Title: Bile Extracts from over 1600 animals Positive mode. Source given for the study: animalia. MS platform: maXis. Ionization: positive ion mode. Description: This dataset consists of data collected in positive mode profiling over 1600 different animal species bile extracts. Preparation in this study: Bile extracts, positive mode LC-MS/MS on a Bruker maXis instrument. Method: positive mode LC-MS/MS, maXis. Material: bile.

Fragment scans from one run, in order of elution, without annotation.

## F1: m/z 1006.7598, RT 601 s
736.960,4.4 | 674.951,4.4 | 598.824,6.8 | 566.895,7.9 | 530.864,5.5 | 530.802,6.4 | 528.871,5.5 | 498.886,7.1 | 464.906,4.6 | 462.873,8.6 | 430.898,15.6 | 420.891,5.5 | 404.912,5.5 | 366.972,5.0 | 362.916,31.8 | 336.918,6.5 | 326.877,5.1 | 294.936,17.4 | 294.906,6.4 | 270.976,13.7 | 268.937,5.5 | 243.942,5.2 | 227.951,7.4 | 226.951,100.0 | 216.919,5.0 | 200.950,8.7 | 158.960,8.6 | 146.981,7.2

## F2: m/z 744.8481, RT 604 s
472.906,8.7 | 406.953,5.8 | 404.916,11.7 | 336.926,20.0 | 270.977,26.7 | 268.966,6.3 | 226.949,38.2 | 218.930,6.4 | 216.921,5.9 | 200.955,100.0 | 158.968,11.6 | 135.005,17.2

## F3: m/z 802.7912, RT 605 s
465.204,4.7 | 430.906,6.3 | 396.931,4.9 | 362.912,13.2 | 352.884,7.2 | 336.929,7.5 | 336.887,4.1 | 326.894,6.6 | 294.931,8.8 | 270.981,30.0 | 264.275,7.1 | 264.248,4.1 | 243.945,6.3 | 227.959,8.9 | 226.952,100.0 | 218.916,7.6 | 216.917,7.9 | 200.949,32.7 | 192.920,5.1 | 189.046,4.1 | 162.048,4.3 | 158.962,19.7

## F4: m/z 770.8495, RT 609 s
362.922,14.2 | 294.931,5.8 | 227.956,4.5 | 226.952,100.0 | 158.966,15.6

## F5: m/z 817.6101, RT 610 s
817.616,100.0 | 540.877,5.9 | 490.865,5.8 | 462.871,6.1 | 448.946,5.1 | 422.882,12.5 | 420.864,5.2 | 410.840,5.4 | 405.815,5.2 | 362.932,6.1 | 352.898,11.0 | 342.863,5.4 | 336.921,8.6 | 301.215,5.4 | 281.002,5.2 | 271.996,5.7 | 270.978,31.3 | 243.952,5.7 | 226.953,70.8 | 218.917,9.6 | 216.923,24.0 | 200.958,26.5 | 200.923,6.6 | 172.049,7.1 | 162.064,5.3 | 158.964,20.4 | 135.007,7.5 | 133.982,5.4

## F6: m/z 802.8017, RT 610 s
430.915,14.2 | 404.930,5.1 | 392.814,5.0 | 362.927,9.2 | 352.893,5.9 | 326.906,5.5 | 294.941,8.8 | 270.974,9.4 | 256.964,5.8 | 247.148,4.5 | 226.955,100.0 | 200.955,28.1 | 190.922,4.3 | 158.966,24.2 | 146.974,5.2 | 135.007,12.2

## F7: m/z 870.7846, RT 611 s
641.138,4.7 | 464.900,4.8 | 462.844,4.3 | 460.870,6.3 | 430.912,30.9 | 396.865,4.2 | 394.870,5.9 | 362.925,30.8 | 336.900,5.6 | 326.895,6.5 | 298.025,5.2 | 294.937,17.2 | 261.027,4.3 | 243.942,5.8 | 226.954,100.0 | 226.843,5.4 | 216.931,4.1 | 200.954,29.9 | 174.957,5.6 | 158.966,42.7 | 135.001,9.4

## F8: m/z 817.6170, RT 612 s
817.613,100.0 | 815.588,4.5 | 812.937,3.4 | 624.850,3.6 | 430.909,4.1 | 422.879,3.4 | 420.893,3.8 | 378.922,4.9 | 362.929,7.7 | 342.867,5.4 | 310.921,3.6 | 276.931,3.4 | 274.879,3.7 | 270.981,26.1 | 244.977,4.5 | 226.952,33.6 | 226.912,3.4 | 218.917,4.9 | 216.916,11.7 | 216.861,3.4 | 200.949,6.5 | 177.054,3.5 | 176.062,3.3 | 175.050,4.3 | 162.056,4.5 | 158.965,8.6 | 135.006,3.8

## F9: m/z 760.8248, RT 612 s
430.915,4.4 | 420.887,9.0 | 362.911,6.2 | 354.897,15.6 | 353.902,4.3 | 353.855,4.8 | 352.896,24.0 | 336.941,4.4 | 294.942,7.9 | 286.961,5.2 | 286.908,5.1 | 284.911,4.9 | 228.955,6.8 | 226.953,100.0 | 226.838,4.2 | 218.921,16.5 | 216.924,55.3 | 200.955,21.0 | 158.969,22.2

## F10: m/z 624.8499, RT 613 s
623.032,19.2 | 622.969,9.4 | 622.033,100.0 | 558.008,8.6 | 540.008,16.7 | 478.962,4.2 | 477.991,4.2 | 476.009,4.0 | 457.983,4.4 | 455.981,9.8 | 416.967,4.6 | 415.958,4.5 | 395.976,7.2 | 393.964,6.4 | 352.891,5.6 | 341.358,4.3 | 340.344,8.2 | 311.290,6.5 | 266.921,5.5 | 264.930,4.5 | 226.952,79.4 | 226.913,11.7 | 218.923,19.9 | 216.923,34.1 | 200.949,11.4 | 176.064,4.1 | 158.964,34.7 | 135.005,8.3

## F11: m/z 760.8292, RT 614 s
559.010,4.7 | 477.311,4.7 | 430.921,9.9 | 422.874,7.9 | 420.862,17.4 | 404.908,4.7 | 362.911,8.8 | 354.889,8.1 | 352.899,23.9 | 336.928,5.8 | 300.025,5.3 | 294.929,10.3 | 286.993,5.4 | 284.985,6.7 | 243.949,7.4 | 227.955,9.2 | 226.950,100.0 | 219.053,5.9 | 218.925,15.9 | 216.922,71.6 | 200.956,24.8 | 162.051,5.4 | 158.964,20.7

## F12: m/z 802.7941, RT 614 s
566.833,6.2 | 531.267,5.8 | 430.913,10.8 | 404.916,4.8 | 392.986,4.5 | 385.988,4.7 | 362.909,15.7 | 354.872,4.6 | 352.905,5.5 | 336.925,7.7 | 326.902,7.0 | 324.896,6.5 | 294.946,8.9 | 270.979,25.3 | 269.994,5.4 | 264.272,4.9 | 264.237,5.7 | 226.951,100.0 | 216.923,12.6 | 203.012,6.5 | 200.954,20.7 | 159.961,4.5 | 158.967,31.9 | 132.990,4.7 | 107.969,8.0

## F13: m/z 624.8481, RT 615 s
623.026,19.7 | 622.026,100.0 | 621.939,12.1 | 621.889,4.2 | 559.022,5.0 | 558.008,8.6 | 541.015,5.6 | 540.002,19.6 | 477.984,5.2 | 475.988,4.5 | 455.987,6.1 | 393.983,4.8 | 340.363,5.0 | 311.286,4.9 | 286.992,5.9 | 284.910,4.4 | 227.958,5.7 | 226.949,47.5 | 218.919,12.3 | 216.924,47.6 | 200.955,10.9 | 158.964,32.4

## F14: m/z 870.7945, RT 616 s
566.889,4.0 | 472.901,6.7 | 430.916,14.9 | 430.852,6.2 | 422.895,4.1 | 404.910,9.6 | 396.875,4.9 | 394.877,6.4 | 362.921,22.8 | 336.925,9.7 | 326.939,7.2 | 326.901,16.2 | 294.938,14.5 | 269.992,4.8 | 243.929,6.3 | 228.952,5.5 | 226.950,100.0 | 216.925,17.2 | 200.951,11.3 | 190.922,8.6 | 159.972,5.8 | 158.967,17.4

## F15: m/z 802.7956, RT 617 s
430.897,7.3 | 362.923,16.0 | 336.925,4.6 | 310.936,5.7 | 294.921,5.8 | 270.974,11.7 | 265.276,4.6 | 260.943,4.6 | 243.948,6.8 | 226.951,100.0 | 216.926,7.0 | 200.954,23.7 | 158.964,19.0 | 135.001,8.1

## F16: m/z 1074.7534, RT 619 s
806.800,5.4 | 736.865,6.1 | 666.834,5.9 | 598.852,7.7 | 567.883,5.9 | 566.891,5.7 | 530.944,5.4 | 530.853,6.4 | 525.435,5.6 | 498.921,10.3 | 465.225,7.0 | 464.896,10.2 | 462.872,13.7 | 430.916,23.7 | 421.920,5.3 | 420.885,6.1 | 406.937,5.4 | 380.935,6.4 | 362.922,26.5 | 336.915,6.8 | 326.892,5.8 | 294.935,9.4 | 270.964,10.0 | 227.954,8.7 | 226.951,100.0 | 226.887,7.7 | 200.958,10.8 | 158.966,8.2

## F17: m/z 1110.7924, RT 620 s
770.847,9.2 | 770.805,6.5 | 702.902,8.0 | 702.856,11.5 | 676.814,4.7 | 634.885,18.2 | 566.896,27.1 | 566.838,7.1 | 498.901,25.5 | 472.901,6.4 | 464.909,4.7 | 461.182,5.4 | 432.917,4.9 | 431.909,8.7 | 430.915,52.9 | 430.842,13.3 | 425.218,5.4 | 362.922,34.5 | 354.901,4.7 | 336.921,4.7 | 294.942,15.3 | 270.965,10.6 | 243.944,5.0 | 226.951,100.0 | 226.914,7.1 | 216.921,7.1 | 158.971,24.6 | 135.003,9.7

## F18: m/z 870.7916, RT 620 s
832.858,4.6 | 464.875,5.2 | 430.921,15.4 | 420.883,5.7 | 396.883,6.5 | 394.879,10.4 | 362.922,25.7 | 362.869,5.4 | 352.884,4.1 | 340.037,4.2 | 336.912,4.4 | 326.907,5.8 | 299.137,4.1 | 294.920,9.1 | 270.975,11.2 | 260.948,5.8 | 244.985,6.4 | 243.941,7.2 | 227.953,8.2 | 226.950,100.0 | 216.920,8.0 | 203.001,4.1 | 200.954,11.1 | 164.994,4.1 | 158.971,16.2 | 135.002,6.0

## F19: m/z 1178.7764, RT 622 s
906.813,4.1 | 838.819,4.8 | 776.788,4.0 | 770.831,9.3 | 703.864,4.0 | 702.867,10.5 | 636.908,4.2 | 634.873,19.8 | 631.092,4.9 | 566.899,22.3 | 532.844,4.7 | 498.900,16.8 | 498.854,6.8 | 465.227,4.0 | 463.166,4.6 | 462.862,4.1 | 437.179,4.3 | 432.858,6.0 | 430.914,47.0 | 362.925,23.2 | 336.926,7.1 | 270.972,6.9 | 227.952,8.5 | 226.953,100.0 | 226.915,4.4 | 216.923,5.7 | 158.968,5.9 | 135.002,4.6

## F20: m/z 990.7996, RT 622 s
583.883,6.7 | 515.883,8.6 | 512.918,7.0 | 498.998,5.9 | 498.909,10.3 | 498.859,6.5 | 475.883,7.1 | 450.152,5.9 | 448.947,6.1 | 448.867,6.9 | 447.909,15.5 | 447.874,7.0 | 430.910,25.0 | 404.914,10.8 | 362.923,22.0 | 311.008,7.2 | 294.932,10.2 | 268.942,5.9 | 243.938,8.2 | 226.953,100.0 | 226.903,8.3 | 223.956,6.4 | 216.933,6.5 | 208.890,6.0 | 200.957,8.3 | 176.052,6.6 | 158.963,22.8 | 135.009,7.4

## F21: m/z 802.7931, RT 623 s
761.751,4.6 | 498.902,5.7 | 466.885,5.4 | 464.905,5.4 | 434.884,4.1 | 430.917,9.0 | 422.884,4.5 | 392.876,4.9 | 362.918,10.5 | 354.970,5.2 | 336.917,5.9 | 332.970,4.6 | 326.893,6.5 | 324.900,6.5 | 294.957,5.8 | 294.926,6.3 | 270.972,20.0 | 243.935,7.3 | 228.963,4.8 | 227.955,4.9 | 226.949,100.0 | 226.909,4.2 | 216.920,13.7 | 200.952,37.0 | 176.068,6.0 | 158.968,17.1 | 158.943,5.0 | 135.000,18.6

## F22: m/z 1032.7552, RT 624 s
676.843,6.2 | 566.867,12.0 | 558.862,6.9 | 556.860,23.7 | 490.906,6.1 | 489.894,7.2 | 488.860,14.5 | 474.929,7.0 | 430.909,20.9 | 422.877,7.7 | 420.887,18.9 | 362.927,15.1 | 352.885,25.3 | 336.927,6.1 | 294.941,15.1 | 284.901,6.7 | 278.100,5.7 | 270.981,13.5 | 268.959,5.8 | 227.947,6.2 | 226.951,100.0 | 226.917,15.6 | 225.018,15.6 | 218.894,7.3 | 216.920,19.7 | 200.947,6.9 | 158.969,18.7 | 132.993,6.4

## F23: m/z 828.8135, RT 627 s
626.850,5.3 | 579.040,4.2 | 488.830,5.4 | 454.903,4.1 | 430.922,12.2 | 422.870,5.0 | 420.886,17.3 | 420.773,4.3 | 362.922,24.5 | 354.896,9.2 | 353.895,4.4 | 352.895,26.0 | 294.926,10.4 | 270.980,11.2 | 268.953,4.6 | 229.092,4.2 | 227.954,8.8 | 226.951,100.0 | 226.885,5.2 | 218.924,22.6 | 216.927,46.8 | 200.956,16.3 | 162.051,4.5 | 158.965,29.2 | 135.001,7.0

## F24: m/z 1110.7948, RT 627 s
838.858,9.0 | 774.975,7.5 | 770.857,9.6 | 702.857,16.3 | 702.787,6.0 | 634.868,27.5 | 567.906,7.7 | 566.888,35.5 | 566.821,7.3 | 540.878,6.8 | 498.890,37.8 | 491.941,5.3 | 474.948,8.2 | 431.915,8.4 | 430.912,90.1 | 420.875,8.7 | 362.925,47.4 | 336.909,7.5 | 302.975,5.7 | 294.932,11.0 | 270.955,5.7 | 227.960,11.8 | 226.952,100.0 | 226.904,12.7 | 218.914,5.6 | 216.926,8.0 | 200.950,6.4 | 158.963,26.2

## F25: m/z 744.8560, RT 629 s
540.956,5.6 | 472.886,5.3 | 408.907,8.3 | 404.914,12.0 | 371.840,6.0 | 336.931,49.4 | 270.977,27.4 | 269.987,6.8 | 268.932,6.6 | 226.950,78.7 | 218.915,5.5 | 205.018,6.2 | 201.958,15.9 | 200.952,100.0 | 200.909,10.8 | 175.036,7.4 | 174.956,5.7 | 162.040,6.5 | 158.970,17.1 | 135.004,18.5

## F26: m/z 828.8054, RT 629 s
521.869,4.0 | 488.860,5.5 | 430.918,13.8 | 422.869,5.8 | 420.879,30.4 | 418.959,5.1 | 404.913,6.5 | 362.923,10.6 | 355.905,4.2 | 354.902,6.7 | 354.886,5.5 | 352.899,16.1 | 352.868,12.1 | 336.916,6.7 | 294.936,9.3 | 286.054,4.3 | 284.896,6.3 | 270.970,6.8 | 227.958,7.1 | 226.952,100.0 | 226.902,6.9 | 218.921,14.2 | 216.925,46.9 | 200.953,10.1 | 158.964,12.9

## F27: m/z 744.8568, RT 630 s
702.795,5.4 | 678.604,5.1 | 473.909,4.9 | 472.880,4.7 | 430.916,6.1 | 420.874,4.9 | 405.081,4.5 | 404.916,5.4 | 336.919,33.6 | 312.051,4.7 | 275.853,5.0 | 272.973,4.8 | 270.977,21.2 | 265.966,6.0 | 227.953,5.0 | 226.953,41.3 | 226.877,7.0 | 216.926,8.8 | 200.952,100.0 | 158.966,5.1 | 135.005,14.5 | 134.987,7.5

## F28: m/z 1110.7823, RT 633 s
838.834,5.6 | 838.692,6.1 | 836.693,7.5 | 836.616,5.5 | 770.837,7.6 | 702.878,10.5 | 702.819,10.7 | 635.891,6.7 | 634.868,19.3 | 566.898,23.1 | 566.876,19.8 | 532.853,7.6 | 498.901,34.6 | 464.895,6.2 | 431.921,7.4 | 430.905,82.6 | 362.919,38.3 | 353.009,5.6 | 352.897,7.6 | 294.942,12.2 | 294.914,8.0 | 270.967,8.7 | 270.945,8.1 | 227.952,7.1 | 226.952,100.0 | 226.915,13.9 | 216.926,8.3 | 158.968,20.9

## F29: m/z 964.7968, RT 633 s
624.852,6.7 | 582.870,6.2 | 562.841,6.8 | 558.843,6.2 | 556.856,14.1 | 488.881,7.5 | 488.839,12.8 | 448.939,6.5 | 447.904,6.4 | 430.913,19.3 | 430.881,13.4 | 422.894,8.3 | 422.851,7.2 | 420.882,20.1 | 363.940,7.2 | 362.901,14.8 | 352.901,34.1 | 336.921,6.1 | 301.187,6.5 | 294.944,11.7 | 270.980,9.6 | 227.957,8.0 | 226.953,100.0 | 218.906,7.7 | 216.921,18.2 | 200.949,16.5 | 158.968,14.5 | 135.003,13.7

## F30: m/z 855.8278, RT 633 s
474.936,7.9 | 450.994,7.8 | 448.932,7.1 | 447.906,14.5 | 446.900,12.0 | 430.909,10.0 | 420.884,7.8 | 404.918,9.5 | 379.917,16.9 | 378.919,9.0 | 378.887,8.3 | 362.919,30.2 | 362.872,7.5 | 336.929,13.6 | 314.992,6.7 | 312.045,7.7 | 311.923,9.1 | 310.927,8.1 | 294.939,13.1 | 244.973,16.0 | 243.943,13.5 | 242.945,10.9 | 226.951,100.0 | 216.926,21.2 | 200.950,23.4 | 158.966,11.8 | 135.005,12.5 | 132.994,7.5

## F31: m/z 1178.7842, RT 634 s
838.840,10.9 | 770.846,8.1 | 713.452,5.1 | 702.875,19.8 | 702.745,6.6 | 634.871,21.9 | 634.782,6.2 | 566.891,30.1 | 566.840,18.6 | 499.909,9.5 | 498.896,22.4 | 488.764,5.4 | 467.888,5.6 | 431.937,6.3 | 430.914,58.2 | 362.926,34.0 | 294.933,14.6 | 294.902,9.4 | 270.981,15.1 | 227.963,5.8 | 226.954,100.0 | 226.901,5.1 | 216.928,7.5 | 158.963,13.5

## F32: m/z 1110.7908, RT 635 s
838.860,6.7 | 770.853,7.4 | 702.843,18.3 | 634.889,17.3 | 631.827,7.4 | 630.019,6.3 | 575.187,6.0 | 566.892,38.1 | 566.846,6.9 | 500.904,12.5 | 499.901,6.0 | 498.896,54.7 | 495.271,6.2 | 463.210,6.9 | 430.918,95.3 | 404.904,8.2 | 362.927,64.8 | 352.897,9.3 | 341.020,5.9 | 294.938,21.4 | 270.979,7.2 | 269.994,5.9 | 226.951,100.0 | 226.893,7.5 | 216.915,6.4 | 176.064,7.8 | 162.055,9.6 | 158.964,25.3

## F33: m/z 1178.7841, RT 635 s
838.851,11.8 | 770.855,13.5 | 770.787,7.6 | 702.859,17.2 | 702.801,8.3 | 635.864,5.4 | 634.874,19.8 | 566.874,18.5 | 500.862,6.2 | 498.898,28.7 | 472.903,5.8 | 465.016,5.2 | 431.923,7.5 | 430.915,47.4 | 430.876,18.3 | 430.822,6.2 | 410.848,4.9 | 404.900,6.5 | 362.925,48.9 | 352.901,7.1 | 336.935,7.3 | 308.915,5.5 | 294.934,12.6 | 294.897,7.6 | 270.975,15.9 | 226.951,100.0 | 164.934,5.8 | 158.968,11.3

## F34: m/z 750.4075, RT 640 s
750.398,4.5 | 712.364,12.2 | 711.381,51.3 | 710.383,42.6 | 709.380,100.0 | 226.952,15.0 | 216.924,4.3 | 200.955,6.5

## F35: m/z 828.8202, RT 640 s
488.867,4.8 | 430.915,4.7 | 422.883,6.6 | 421.894,4.3 | 420.887,16.9 | 404.920,4.5 | 362.923,13.0 | 354.891,7.5 | 352.897,18.1 | 336.913,8.2 | 294.932,6.5 | 226.953,100.0 | 218.921,6.4 | 216.923,36.3 | 200.952,13.1 | 158.962,16.1

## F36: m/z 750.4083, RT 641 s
750.399,4.4 | 712.385,19.2 | 711.378,48.2 | 710.379,40.8 | 709.375,100.0 | 270.980,4.3 | 226.949,15.5 | 200.948,4.2

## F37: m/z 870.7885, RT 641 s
868.672,4.7 | 566.855,8.0 | 540.789,4.4 | 498.898,6.7 | 498.840,4.4 | 496.890,4.8 | 488.873,5.3 | 472.892,4.3 | 460.864,5.8 | 430.912,20.3 | 394.867,4.4 | 362.919,27.8 | 352.896,5.7 | 336.933,10.5 | 326.887,7.5 | 318.152,5.1 | 294.938,20.8 | 270.976,10.5 | 268.943,5.5 | 226.951,100.0 | 216.921,15.5 | 216.874,4.4 | 213.971,5.9 | 200.947,28.2 | 158.966,26.3 | 158.020,4.3 | 135.007,4.9 | 134.014,6.0

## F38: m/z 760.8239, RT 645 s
472.880,4.4 | 430.911,5.1 | 420.891,11.8 | 362.926,6.7 | 352.900,14.1 | 294.934,16.4 | 284.911,5.8 | 270.986,7.0 | 269.995,5.0 | 227.955,8.7 | 226.951,100.0 | 218.916,13.0 | 218.893,12.3 | 217.923,4.2 | 216.923,44.8 | 200.953,13.8 | 162.924,4.1 | 158.964,19.8

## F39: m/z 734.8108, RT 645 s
498.900,5.4 | 430.910,13.9 | 362.926,4.7 | 336.925,7.9 | 294.943,7.1 | 270.978,7.1 | 256.915,4.4 | 226.952,100.0 | 216.924,13.4 | 200.947,14.0 | 158.965,21.0 | 158.937,4.9 | 135.004,7.0 | 120.983,5.5

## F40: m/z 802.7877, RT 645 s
498.901,4.3 | 430.910,13.1 | 394.874,4.9 | 362.925,11.7 | 336.919,10.0 | 324.897,4.6 | 301.175,5.0 | 294.943,5.4 | 270.981,11.4 | 243.933,4.0 | 226.952,100.0 | 216.934,5.3 | 200.949,12.1 | 190.921,5.0 | 184.071,5.8 | 158.966,28.8 | 135.001,7.0

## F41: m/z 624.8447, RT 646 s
623.027,22.0 | 622.030,100.0 | 621.887,4.4 | 558.017,12.3 | 540.010,14.7 | 539.963,7.2 | 477.996,9.8 | 475.996,4.4 | 455.995,5.7 | 395.944,4.6 | 373.958,4.6 | 352.901,5.1 | 340.363,5.1 | 337.920,4.6 | 331.947,5.7 | 311.294,5.2 | 286.045,5.9 | 270.978,7.2 | 227.956,8.8 | 226.951,62.5 | 218.924,17.3 | 216.926,55.5 | 200.952,16.0 | 187.077,4.1 | 158.968,30.2 | 158.926,4.4 | 149.026,4.2 | 135.009,4.5

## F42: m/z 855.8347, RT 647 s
583.834,5.8 | 515.910,5.6 | 515.867,6.0 | 465.208,6.4 | 447.893,10.6 | 446.901,9.4 | 430.914,25.8 | 420.891,8.0 | 382.951,6.6 | 379.898,15.3 | 378.908,8.6 | 362.924,14.3 | 336.914,11.0 | 312.039,21.4 | 311.009,5.9 | 310.930,12.5 | 298.027,6.1 | 294.947,7.0 | 270.982,8.7 | 244.982,12.1 | 243.940,24.1 | 226.952,100.0 | 226.906,8.6 | 226.874,7.4 | 216.910,5.7 | 200.955,19.0 | 158.965,36.4 | 158.920,6.1

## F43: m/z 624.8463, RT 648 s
623.034,20.4 | 622.031,100.0 | 557.997,4.9 | 540.001,16.7 | 477.977,8.0 | 413.983,4.9 | 393.970,4.1 | 311.281,6.7 | 285.915,4.3 | 284.971,4.3 | 229.953,6.3 | 226.950,37.2 | 218.919,12.4 | 216.924,32.8 | 200.957,11.4 | 158.965,33.7 | 134.974,5.9

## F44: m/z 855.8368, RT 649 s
514.875,5.5 | 498.912,5.8 | 498.875,5.6 | 465.223,7.8 | 447.893,11.5 | 430.895,11.5 | 404.903,5.6 | 378.920,6.1 | 378.866,6.8 | 362.929,13.5 | 344.862,5.7 | 336.930,6.1 | 312.033,20.0 | 311.928,6.1 | 310.933,6.8 | 294.943,14.8 | 270.976,11.2 | 256.961,6.2 | 243.939,14.6 | 230.049,5.8 | 226.953,100.0 | 225.075,5.8 | 216.920,9.9 | 200.955,14.8 | 176.066,6.2 | 158.965,22.2 | 135.004,12.4 | 132.993,7.1

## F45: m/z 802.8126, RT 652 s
702.849,5.1 | 520.181,4.0 | 498.914,4.7 | 498.874,5.7 | 462.881,4.1 | 430.920,12.6 | 394.886,4.2 | 392.851,6.0 | 362.909,10.3 | 362.858,4.3 | 354.887,5.2 | 336.931,5.0 | 324.886,4.7 | 312.047,4.3 | 294.931,6.2 | 270.982,9.7 | 226.950,100.0 | 218.897,4.3 | 216.920,10.2 | 200.943,14.2 | 177.008,5.9 | 158.965,15.0

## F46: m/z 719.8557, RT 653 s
717.554,4.4 | 434.304,5.3 | 430.912,10.2 | 404.927,4.6 | 380.954,5.2 | 379.907,6.6 | 363.881,5.2 | 362.924,7.3 | 310.990,7.2 | 294.928,6.4 | 290.147,4.6 | 281.004,4.7 | 246.931,5.0 | 244.999,6.1 | 244.966,5.7 | 243.944,31.7 | 227.958,4.5 | 226.952,100.0 | 200.952,19.5 | 176.065,4.4 | 176.044,9.9 | 175.963,4.4 | 162.131,4.5 | 162.040,5.5 | 158.967,36.1 | 158.927,8.9

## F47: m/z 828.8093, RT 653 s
556.868,6.0 | 430.920,8.0 | 422.876,6.5 | 420.892,12.6 | 420.867,7.0 | 362.903,8.1 | 354.897,7.7 | 352.902,15.5 | 336.919,7.4 | 294.937,12.2 | 286.984,4.5 | 286.913,4.5 | 232.908,4.6 | 226.951,100.0 | 226.904,4.3 | 218.918,7.9 | 216.920,19.6 | 200.952,8.4 | 158.962,10.4

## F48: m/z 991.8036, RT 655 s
798.836,5.6 | 651.868,7.9 | 566.895,6.0 | 516.923,7.0 | 516.017,6.4 | 498.870,7.2 | 448.942,14.6 | 447.904,18.0 | 446.888,7.6 | 437.181,6.9 | 430.918,15.9 | 379.919,20.1 | 362.927,28.3 | 354.900,7.1 | 352.882,7.6 | 336.925,5.5 | 312.056,6.6 | 294.942,24.6 | 244.967,5.7 | 243.940,7.5 | 236.155,5.8 | 227.959,11.8 | 226.953,100.0 | 200.954,10.5 | 189.060,7.1 | 176.074,5.8 | 159.957,7.2 | 158.969,21.4

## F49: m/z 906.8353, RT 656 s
566.883,6.1 | 498.897,13.7 | 430.913,32.3 | 362.925,38.4 | 294.940,13.3 | 228.960,4.3 | 227.958,7.1 | 226.953,100.0 | 158.966,10.5

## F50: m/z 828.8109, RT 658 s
420.873,7.3 | 362.920,13.5 | 354.886,4.0 | 352.887,14.3 | 336.927,14.9 | 294.944,6.0 | 270.993,5.3 | 269.991,4.9 | 264.272,4.8 | 243.942,5.6 | 227.949,6.2 | 226.952,100.0 | 218.917,18.2 | 216.925,16.7 | 200.956,11.3 | 158.967,20.2

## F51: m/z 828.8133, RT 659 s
600.585,5.2 | 540.906,6.2 | 488.877,7.1 | 430.915,13.5 | 422.880,6.8 | 421.220,5.2 | 420.882,17.1 | 363.916,4.6 | 362.929,8.4 | 354.893,11.9 | 353.975,4.6 | 352.897,23.9 | 336.922,9.3 | 295.945,7.8 | 294.943,9.4 | 284.884,4.7 | 270.971,15.5 | 264.283,7.5 | 226.952,100.0 | 226.914,15.8 | 218.923,9.4 | 217.077,4.8 | 216.920,39.0 | 200.957,16.3 | 176.062,9.0 | 158.965,29.0 | 158.927,4.9 | 135.009,5.4
